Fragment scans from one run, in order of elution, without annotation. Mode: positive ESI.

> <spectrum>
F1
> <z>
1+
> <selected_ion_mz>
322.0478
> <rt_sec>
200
|| mass/charge || abundance ||
|| 308.0326 || 100 ||
|| 322.0487 || 87 ||
|| 278.0222 || 26 ||

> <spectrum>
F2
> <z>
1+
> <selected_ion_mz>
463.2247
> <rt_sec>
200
|| mass/charge || abundance ||
|| 337.1600 || 100 ||
|| 325.1600 || 17 ||
|| 293.1335 || 11 ||
|| 161.0551 || 6 ||

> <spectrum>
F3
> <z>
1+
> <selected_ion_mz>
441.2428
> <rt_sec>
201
|| mass/charge || abundance ||
|| 195.0994 || 100 ||
|| 153.0887 || 92 ||
|| 165.0888 || 54 ||
|| 177.0888 || 50 ||
|| 207.0994 || 30 ||
|| 151.0731 || 27 ||
|| 345.1651 || 22 ||
|| 181.0837 || 20 ||
|| 139.0730 || 12 ||
|| 193.0838 || 10 ||
|| 283.1516 || 9 ||
|| 239.1255 || 4 ||
|| 163.0731 || 4 ||
|| 183.0993 || 3 ||
|| 301.1382 || 3 ||

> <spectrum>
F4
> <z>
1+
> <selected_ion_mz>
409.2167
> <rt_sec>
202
|| mass/charge || abundance ||
|| 195.0994 || 100 ||
|| 165.0888 || 77 ||
|| 153.0888 || 69 ||
|| 151.0731 || 48 ||
|| 409.2178 || 39 ||
|| 181.0837 || 37 ||
|| 163.0731 || 31 ||
|| 177.0888 || 30 ||
|| 345.1653 || 30 ||
|| 239.1257 || 29 ||
|| 207.0995 || 22 ||
|| 227.1258 || 21 ||
|| 139.0730 || 18 ||
|| 183.0993 || 17 ||
|| 301.1382 || 6 ||
|| 209.1151 || 6 ||
|| 197.1150 || 6 ||

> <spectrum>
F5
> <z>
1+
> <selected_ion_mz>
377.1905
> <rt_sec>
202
|| mass/charge || abundance ||
|| 165.0889 || 100 ||
|| 151.0731 || 87 ||
|| 195.0994 || 63 ||
|| 163.0732 || 54 ||
|| 153.0888 || 53 ||
|| 181.0837 || 50 ||
|| 139.0730 || 27 ||
|| 209.1150 || 22 ||
|| 177.0887 || 20 ||
|| 239.1258 || 19 ||
|| 197.1150 || 19 ||
|| 193.0836 || 10 ||
|| 183.0996 || 7 ||
|| 181.0855 || 7 ||
|| 207.0996 || 7 ||
|| 316.9229 || 6 ||
|| 88.1188 || 6 ||
|| 271.9563 || 6 ||
|| 356.7874 || 6 ||
|| 326.8398 || 6 ||
|| 73.8850 || 5 ||
|| 319.8228 || 5 ||
|| 277.3439 || 5 ||
|| 111.8474 || 5 ||
|| 335.8814 || 5 ||
|| 313.0368 || 5 ||
|| 115.9900 || 5 ||
|| 90.9655 || 5 ||
|| 287.0679 || 5 ||
|| 366.8669 || 5 ||
|| 151.9917 || 5 ||
|| 121.0067 || 5 ||
|| 289.7077 || 5 ||
|| 107.0454 || 5 ||
|| 247.1640 || 5 ||

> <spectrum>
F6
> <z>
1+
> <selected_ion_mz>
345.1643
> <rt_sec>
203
|| mass/charge || abundance ||
|| 153.0886 || 100 ||
|| 165.0886 || 82 ||
|| 195.0992 || 75 ||
|| 181.0835 || 45 ||
|| 177.0886 || 34 ||
|| 207.0992 || 12 ||
|| 193.0835 || 11 ||
|| 345.1650 || 5 ||
|| 163.0728 || 4 ||
|| 183.0992 || 4 ||
|| 151.0729 || 4 ||

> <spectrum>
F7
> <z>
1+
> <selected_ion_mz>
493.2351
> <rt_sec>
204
|| mass/charge || abundance ||
|| 249.1072 || 100 ||
|| 261.1071 || 94 ||
|| 205.0812 || 43 ||
|| 337.1597 || 43 ||
|| 293.1331 || 41 ||
|| 325.1597 || 14 ||
|| 161.0550 || 14 ||
|| 431.1994 || 14 ||
|| 281.1330 || 11 ||
|| 217.0812 || 11 ||
|| 279.1175 || 5 ||
|| 193.0811 || 5 ||
|| 399.1734 || 4 ||
|| 323.1440 || 4 ||
|| 188.1761 || 3 ||
|| 458.7958 || 3 ||
|| 239.1047 || 3 ||
|| 480.9711 || 3 ||
|| 441.8236 || 3 ||
|| 124.0257 || 3 ||
|| 150.8480 || 3 ||

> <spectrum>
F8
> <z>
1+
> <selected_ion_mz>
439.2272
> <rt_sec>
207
|| mass/charge || abundance ||
|| 139.0730 || 100 ||
|| 151.0732 || 90 ||
|| 195.0995 || 89 ||
|| 165.0889 || 66 ||
|| 153.0888 || 66 ||
|| 239.1257 || 42 ||
|| 345.1658 || 34 ||
|| 163.0732 || 28 ||
|| 181.0839 || 28 ||
|| 207.0995 || 26 ||
|| 225.1102 || 25 ||
|| 301.1386 || 16 ||
|| 177.0888 || 15 ||
|| 377.1919 || 14 ||
|| 399.4892 || 8 ||
|| 402.7423 || 8 ||
|| 417.8460 || 8 ||
|| 217.8127 || 7 ||
|| 199.2023 || 7 ||
|| 307.8300 || 7 ||
|| 214.0687 || 7 ||
|| 323.2969 || 7 ||
|| 243.2031 || 7 ||
|| 115.1262 || 7 ||
|| 140.1212 || 7 ||
|| 161.8864 || 7 ||
|| 354.3622 || 7 ||
|| 151.0467 || 7 ||
|| 337.8344 || 7 ||
|| 249.3007 || 7 ||
|| 211.1449 || 7 ||
|| 122.0554 || 7 ||
|| 267.8983 || 7 ||
|| 423.1681 || 7 ||
|| 63.9809 || 7 ||
|| 286.7887 || 7 ||

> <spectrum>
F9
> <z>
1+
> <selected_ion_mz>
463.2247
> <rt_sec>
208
|| mass/charge || abundance ||
|| 337.1602 || 100 ||
|| 325.1603 || 18 ||
|| 249.1077 || 13 ||
|| 293.1337 || 12 ||
|| 161.0552 || 8 ||

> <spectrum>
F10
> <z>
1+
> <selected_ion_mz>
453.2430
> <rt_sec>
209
|| mass/charge || abundance ||
|| 207.0996 || 100 ||
|| 177.0889 || 51 ||
|| 283.1515 || 24 ||
|| 195.0995 || 13 ||
|| 165.0889 || 13 ||
|| 91.9280 || 6 ||
|| 210.1861 || 4 ||
|| 181.0837 || 4 ||
|| 139.0730 || 4 ||
|| 225.1103 || 4 ||
|| 448.6846 || 4 ||
|| 181.9076 || 3 ||
|| 180.0768 || 3 ||
|| 151.0733 || 3 ||
|| 209.1658 || 3 ||
|| 316.2587 || 3 ||
|| 167.1568 || 3 ||
|| 331.8623 || 3 ||
|| 222.8833 || 3 ||

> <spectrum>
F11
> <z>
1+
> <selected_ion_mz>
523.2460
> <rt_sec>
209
|| mass/charge || abundance ||
|| 249.1077 || 100 ||
|| 337.1601 || 33 ||
|| 431.1998 || 28 ||
|| 205.0815 || 28 ||
|| 217.0816 || 25 ||
|| 237.1078 || 24 ||
|| 399.1738 || 24 ||
|| 325.1603 || 19 ||
|| 463.2264 || 19 ||
|| 261.1077 || 17 ||
|| 279.1181 || 8 ||
|| 293.1340 || 6 ||
|| 166.1573 || 5 ||
|| 356.9362 || 5 ||
|| 420.0060 || 5 ||
|| 405.3229 || 4 ||
|| 408.8874 || 4 ||
|| 443.3210 || 4 ||
|| 270.2826 || 4 ||
|| 243.2964 || 4 ||
|| 269.7228 || 4 ||
|| 328.3163 || 4 ||
|| 73.9732 || 4 ||
|| 216.9894 || 4 ||
|| 134.0198 || 4 ||
|| 379.2131 || 4 ||
|| 353.2009 || 4 ||
|| 445.9110 || 4 ||
|| 287.3232 || 4 ||
|| 125.8709 || 4 ||
|| 328.8720 || 4 ||
|| 113.0650 || 4 ||

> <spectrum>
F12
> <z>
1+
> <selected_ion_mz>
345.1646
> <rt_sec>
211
|| mass/charge || abundance ||
|| 153.0885 || 100 ||
|| 195.0991 || 88 ||
|| 165.0886 || 83 ||
|| 181.0835 || 41 ||
|| 177.0885 || 30 ||
|| 163.0728 || 13 ||
|| 151.0728 || 11 ||
|| 193.0834 || 9 ||
|| 345.1647 || 7 ||
|| 207.0992 || 7 ||

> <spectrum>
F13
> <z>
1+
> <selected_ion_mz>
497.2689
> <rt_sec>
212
|| mass/charge || abundance ||
|| 177.0885 || 100 ||
|| 207.0991 || 98 ||
|| 195.0991 || 98 ||
|| 165.0885 || 63 ||
|| 283.1511 || 46 ||
|| 151.0729 || 10 ||
|| 253.1407 || 7 ||
|| 417.2046 || 7 ||
|| 193.0835 || 7 ||
|| 342.0438 || 6 ||
|| 465.3407 || 6 ||
|| 284.1768 || 6 ||
|| 466.8117 || 6 ||
|| 252.1709 || 6 ||
|| 484.5914 || 6 ||
|| 224.9597 || 6 ||
|| 304.9115 || 6 ||
|| 153.9536 || 6 ||
|| 343.8526 || 6 ||
|| 184.2383 || 6 ||
|| 285.0314 || 6 ||
|| 417.1078 || 6 ||
|| 371.9541 || 6 ||
|| 217.1559 || 5 ||
|| 246.8266 || 5 ||
|| 457.9074 || 5 ||
|| 55.9346 || 5 ||
|| 305.1819 || 5 ||
|| 108.1403 || 5 ||
|| 111.8910 || 5 ||

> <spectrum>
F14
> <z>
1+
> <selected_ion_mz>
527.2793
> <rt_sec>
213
|| mass/charge || abundance ||
|| 195.0993 || 100 ||
|| 165.0887 || 57 ||
|| 207.0993 || 31 ||
|| 177.0887 || 31 ||
|| 163.0730 || 27 ||
|| 225.1097 || 13 ||
|| 151.0729 || 11 ||
|| 306.1490 || 9 ||
|| 285.9798 || 9 ||
|| 232.7868 || 8 ||
|| 103.9735 || 8 ||
|| 102.0982 || 8 ||
|| 89.9914 || 7 ||
|| 329.8643 || 7 ||
|| 153.1384 || 7 ||
|| 91.9270 || 7 ||
|| 287.7367 || 7 ||
|| 277.0404 || 7 ||
|| 211.9633 || 7 ||
|| 105.1066 || 7 ||
|| 171.1523 || 6 ||
|| 138.0602 || 6 ||
|| 137.9144 || 6 ||
|| 72.9860 || 6 ||

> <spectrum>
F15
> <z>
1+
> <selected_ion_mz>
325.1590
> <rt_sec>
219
|| mass/charge || abundance ||
|| 293.1335 || 100 ||
|| 325.1599 || 40 ||
|| 217.0816 || 21 ||
|| 261.1074 || 16 ||
|| 249.1074 || 15 ||
|| 263.1230 || 11 ||
|| 185.0551 || 9 ||
|| 188.0548 || 8 ||

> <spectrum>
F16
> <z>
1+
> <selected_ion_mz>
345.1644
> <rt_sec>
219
|| mass/charge || abundance ||
|| 153.0887 || 100 ||
|| 195.0994 || 84 ||
|| 165.0888 || 83 ||
|| 181.0837 || 40 ||
|| 177.0888 || 27 ||
|| 193.0837 || 13 ||
|| 207.0995 || 12 ||
|| 345.1653 || 5 ||
|| 183.0993 || 5 ||

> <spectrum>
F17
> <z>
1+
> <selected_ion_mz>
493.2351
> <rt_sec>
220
|| mass/charge || abundance ||
|| 367.1712 || 100 ||
|| 249.1075 || 22 ||
|| 337.1600 || 20 ||
|| 355.1711 || 14 ||
|| 261.1076 || 13 ||
|| 293.1336 || 12 ||
|| 161.0550 || 11 ||
|| 323.1446 || 10 ||
|| 205.0816 || 8 ||
|| 338.1635 || 4 ||
|| 263.1232 || 4 ||
|| 305.1333 || 3 ||

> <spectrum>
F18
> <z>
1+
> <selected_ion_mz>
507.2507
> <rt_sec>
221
|| mass/charge || abundance ||
|| 249.1076 || 100 ||
|| 293.1335 || 85 ||
|| 281.1335 || 20 ||
|| 205.0814 || 17 ||
|| 261.1075 || 10 ||
|| 237.1076 || 9 ||
|| 217.0815 || 4 ||
|| 507.2521 || 3 ||
|| 219.0972 || 3 ||

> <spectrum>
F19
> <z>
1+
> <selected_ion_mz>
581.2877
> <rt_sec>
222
|| mass/charge || abundance ||
|| 279.1177 || 100 ||
|| 267.1180 || 49 ||
|| 337.1600 || 40 ||
|| 173.0550 || 31 ||
|| 129.0525 || 24 ||
|| 411.1972 || 23 ||
|| 293.1334 || 17 ||
|| 161.0550 || 8 ||
|| 367.1709 || 8 ||
|| 399.1971 || 7 ||
|| 323.1445 || 7 ||
|| 325.1601 || 6 ||
|| 207.0994 || 6 ||
|| 475.2260 || 5 ||
|| 261.1073 || 5 ||
|| 203.9118 || 5 ||
|| 171.0026 || 4 ||
|| 443.2795 || 4 ||
|| 275.9979 || 4 ||
|| 249.1076 || 4 ||
|| 561.6136 || 4 ||
|| 205.1892 || 4 ||
|| 455.1517 || 4 ||
|| 211.0460 || 4 ||
|| 102.0617 || 4 ||
|| 254.9231 || 4 ||
|| 292.8225 || 4 ||
|| 122.1035 || 4 ||
|| 130.9327 || 4 ||
|| 406.9997 || 4 ||
|| 245.7935 || 4 ||
|| 92.9803 || 4 ||
|| 162.1308 || 4 ||
|| 102.9592 || 4 ||
|| 144.0284 || 4 ||
|| 135.9435 || 4 ||

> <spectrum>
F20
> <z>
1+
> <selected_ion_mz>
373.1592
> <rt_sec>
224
|| mass/charge || abundance ||
|| 165.0887 || 100 ||
|| 151.0730 || 68 ||
|| 193.0836 || 33 ||
|| 223.0944 || 28 ||
|| 195.0993 || 23 ||
|| 181.0836 || 17 ||
|| 153.0887 || 14 ||
|| 163.0730 || 10 ||
|| 177.0887 || 9 ||
|| 207.0995 || 5 ||
|| 211.0942 || 5 ||
|| 241.1049 || 4 ||

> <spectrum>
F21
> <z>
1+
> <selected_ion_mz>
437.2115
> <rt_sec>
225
|| mass/charge || abundance ||
|| 163.0731 || 100 ||
|| 139.0729 || 71 ||
|| 165.0888 || 57 ||
|| 151.0731 || 54 ||
|| 195.0993 || 38 ||
|| 267.1201 || 37 ||
|| 153.0886 || 30 ||
|| 207.0996 || 18 ||
|| 181.0837 || 18 ||
|| 237.1103 || 13 ||
|| 249.1076 || 12 ||
|| 225.1102 || 11 ||
|| 340.8367 || 10 ||
|| 317.9730 || 9 ||
|| 239.1258 || 9 ||
|| 138.8687 || 9 ||
|| 124.0666 || 9 ||
|| 379.4535 || 9 ||
|| 344.7516 || 9 ||
|| 299.1393 || 9 ||
|| 145.9951 || 8 ||
|| 106.9877 || 8 ||
|| 177.0890 || 8 ||
|| 347.2043 || 8 ||
|| 345.3001 || 8 ||
|| 220.9300 || 8 ||
|| 89.0795 || 8 ||
|| 290.2584 || 8 ||
|| 138.0078 || 8 ||
|| 267.8399 || 8 ||
|| 105.0264 || 8 ||
|| 72.9303 || 8 ||
|| 401.1509 || 8 ||
|| 76.8791 || 8 ||
|| 149.9936 || 8 ||
|| 433.0424 || 8 ||

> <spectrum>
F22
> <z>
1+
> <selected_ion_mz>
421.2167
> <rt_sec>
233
|| mass/charge || abundance ||
|| 195.0993 || 100 ||
|| 253.1411 || 96 ||
|| 207.0994 || 78 ||
|| 179.1044 || 73 ||
|| 165.0888 || 69 ||
|| 209.1151 || 64 ||
|| 225.1101 || 56 ||
|| 167.1044 || 39 ||
|| 177.0887 || 36 ||
|| 181.0836 || 35 ||
|| 237.1100 || 33 ||
|| 241.1412 || 26 ||
|| 193.1201 || 20 ||
|| 389.1915 || 19 ||
|| 193.0837 || 18 ||
|| 197.1149 || 18 ||
|| 421.2177 || 13 ||
|| 181.1200 || 13 ||
|| 255.1204 || 12 ||
|| 357.1653 || 8 ||
|| 153.0887 || 7 ||
|| 183.0993 || 6 ||
|| 359.1808 || 4 ||
|| 75.0444 || 4 ||
|| 223.1308 || 4 ||
|| 239.1255 || 3 ||
|| 213.1100 || 3 ||
|| 211.1308 || 3 ||

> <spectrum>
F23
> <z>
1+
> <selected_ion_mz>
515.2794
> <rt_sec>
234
|| mass/charge || abundance ||
|| 165.0888 || 100 ||
|| 195.0994 || 76 ||
|| 207.0995 || 65 ||
|| 177.0889 || 40 ||
|| 151.0731 || 31 ||
|| 153.0887 || 28 ||
|| 239.1256 || 25 ||
|| 183.0994 || 15 ||
|| 283.1515 || 14 ||
|| 163.0731 || 13 ||
|| 179.1044 || 13 ||
|| 139.0730 || 12 ||
|| 227.1257 || 10 ||
|| 167.1044 || 10 ||
|| 237.1097 || 9 ||
|| 253.1414 || 9 ||
|| 389.1913 || 9 ||
|| 266.9944 || 9 ||
|| 288.1066 || 8 ||
|| 254.2995 || 8 ||
|| 201.0684 || 8 ||
|| 241.9008 || 8 ||
|| 453.2068 || 8 ||
|| 344.2369 || 8 ||
|| 153.0043 || 8 ||
|| 107.0717 || 8 ||
|| 357.1654 || 7 ||
|| 162.0386 || 7 ||
|| 169.1130 || 7 ||
|| 434.7902 || 7 ||
|| 264.8565 || 7 ||
|| 483.1829 || 7 ||
|| 421.2178 || 7 ||
|| 82.8803 || 7 ||
|| 423.1723 || 7 ||
|| 206.9578 || 7 ||

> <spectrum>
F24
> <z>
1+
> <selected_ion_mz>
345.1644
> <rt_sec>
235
|| mass/charge || abundance ||
|| 153.0887 || 100 ||
|| 165.0888 || 90 ||
|| 195.0994 || 86 ||
|| 181.0837 || 36 ||
|| 177.0887 || 27 ||
|| 193.0837 || 12 ||
|| 207.0994 || 11 ||
|| 345.1653 || 8 ||
|| 183.0993 || 5 ||
|| 151.0731 || 3 ||

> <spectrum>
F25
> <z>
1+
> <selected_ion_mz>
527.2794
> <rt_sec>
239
|| mass/charge || abundance ||
|| 207.0993 || 100 ||
|| 177.0887 || 74 ||
|| 195.0993 || 68 ||
|| 151.0730 || 58 ||
|| 165.0887 || 56 ||
|| 163.0729 || 48 ||
|| 239.1255 || 31 ||
|| 269.1359 || 27 ||
|| 283.1515 || 26 ||
|| 153.0886 || 25 ||
|| 223.1307 || 24 ||
|| 241.1412 || 7 ||
|| 209.1151 || 7 ||
|| 126.0574 || 7 ||
|| 225.1100 || 6 ||
|| 270.2681 || 6 ||
|| 350.3162 || 6 ||
|| 434.3979 || 6 ||
|| 364.3629 || 6 ||
|| 355.8306 || 6 ||
|| 228.7649 || 6 ||
|| 485.3633 || 6 ||
|| 237.1097 || 6 ||
|| 260.0730 || 6 ||
|| 455.2165 || 5 ||
|| 401.9908 || 5 ||
|| 421.9379 || 5 ||
|| 310.8718 || 5 ||
|| 459.8288 || 5 ||
|| 407.0705 || 5 ||
|| 245.2210 || 5 ||
|| 381.2965 || 5 ||
|| 389.7085 || 5 ||
|| 350.2195 || 5 ||
|| 93.9032 || 5 ||
|| 384.3864 || 5 ||

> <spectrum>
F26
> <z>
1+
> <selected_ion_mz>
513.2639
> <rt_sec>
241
|| mass/charge || abundance ||
|| 165.0888 || 100 ||
|| 195.0993 || 69 ||
|| 207.0994 || 52 ||
|| 163.0731 || 35 ||
|| 357.1652 || 34 ||
|| 177.0888 || 29 ||
|| 151.0731 || 26 ||
|| 239.1255 || 25 ||
|| 223.1308 || 23 ||
|| 225.1102 || 20 ||
|| 197.1150 || 12 ||
|| 209.1151 || 12 ||
|| 179.1045 || 11 ||
|| 253.1413 || 11 ||
|| 193.0837 || 8 ||
|| 237.1098 || 8 ||
|| 181.0837 || 5 ||
|| 241.1414 || 4 ||
|| 211.1307 || 4 ||
|| 283.1515 || 4 ||
|| 389.1910 || 4 ||
|| 255.1204 || 4 ||
|| 183.0993 || 4 ||

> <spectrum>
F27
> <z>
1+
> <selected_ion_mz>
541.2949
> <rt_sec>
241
|| mass/charge || abundance ||
|| 207.0994 || 100 ||
|| 177.0887 || 93 ||
|| 151.0730 || 86 ||
|| 283.1515 || 33 ||
|| 165.0887 || 25 ||
|| 195.0993 || 20 ||
|| 163.0731 || 16 ||
|| 239.1256 || 5 ||
|| 253.1411 || 5 ||
|| 227.1258 || 5 ||
|| 197.1148 || 5 ||
|| 59.0497 || 4 ||
|| 301.1620 || 4 ||
|| 269.1360 || 4 ||
|| 493.5893 || 3 ||
|| 352.0796 || 3 ||
|| 154.8409 || 3 ||
|| 206.9076 || 3 ||
|| 142.1546 || 3 ||
|| 247.0858 || 3 ||
|| 246.7723 || 3 ||
|| 404.1261 || 3 ||
|| 206.2116 || 3 ||

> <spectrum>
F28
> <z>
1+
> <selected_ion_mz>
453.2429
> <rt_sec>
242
|| mass/charge || abundance ||
|| 207.0994 || 100 ||
|| 177.0887 || 74 ||
|| 283.1515 || 28 ||
|| 239.1255 || 19 ||
|| 165.0888 || 18 ||
|| 195.0996 || 11 ||
|| 215.7957 || 6 ||
|| 436.0850 || 6 ||
|| 321.9367 || 5 ||
|| 372.9745 || 5 ||
|| 262.0445 || 5 ||
|| 244.2613 || 5 ||
|| 187.8555 || 5 ||
|| 127.0627 || 5 ||
|| 324.1931 || 5 ||
|| 315.0587 || 5 ||
|| 339.1551 || 5 ||
|| 250.0247 || 5 ||
|| 279.2247 || 5 ||
|| 268.7273 || 5 ||
|| 197.1151 || 5 ||
|| 210.2373 || 5 ||
|| 62.0943 || 5 ||
|| 276.6951 || 5 ||
|| 268.0080 || 5 ||
|| 89.8790 || 4 ||
|| 222.1586 || 4 ||
|| 77.9795 || 4 ||
|| 282.8713 || 4 ||
|| 226.7490 || 4 ||
|| 146.0014 || 4 ||

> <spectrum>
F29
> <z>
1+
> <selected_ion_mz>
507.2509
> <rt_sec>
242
|| mass/charge || abundance ||
|| 337.1600 || 100 ||
|| 369.1867 || 42 ||
|| 161.0551 || 25 ||
|| 293.1333 || 7 ||
|| 249.1075 || 6 ||

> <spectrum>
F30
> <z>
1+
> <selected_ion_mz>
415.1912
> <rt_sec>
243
|| mass/charge || abundance ||
|| 291.1178 || 100 ||
|| 367.1711 || 58 ||
|| 323.0780 || 14 ||
|| 383.0998 || 10 ||
|| 353.1555 || 6 ||
|| 285.0985 || 6 ||
|| 261.1074 || 5 ||
|| 267.0879 || 5 ||
|| 341.0891 || 4 ||
|| 307.0464 || 4 ||
|| 281.0672 || 3 ||
|| 265.0361 || 3 ||

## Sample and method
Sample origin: Methylobacter tundripaludum
Mass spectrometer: Q-Exactive
Preparation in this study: Q-Exactive LC-MS/MS with collision energy 15 or stepped; HPLC fractions of extract re-analysed.
Sample: genotype: knockout
Study: Methylobacter Natural Product Discovery
Keywords: Natural Products, Mass spectrometry, MS/MS, Discovery
MassIVE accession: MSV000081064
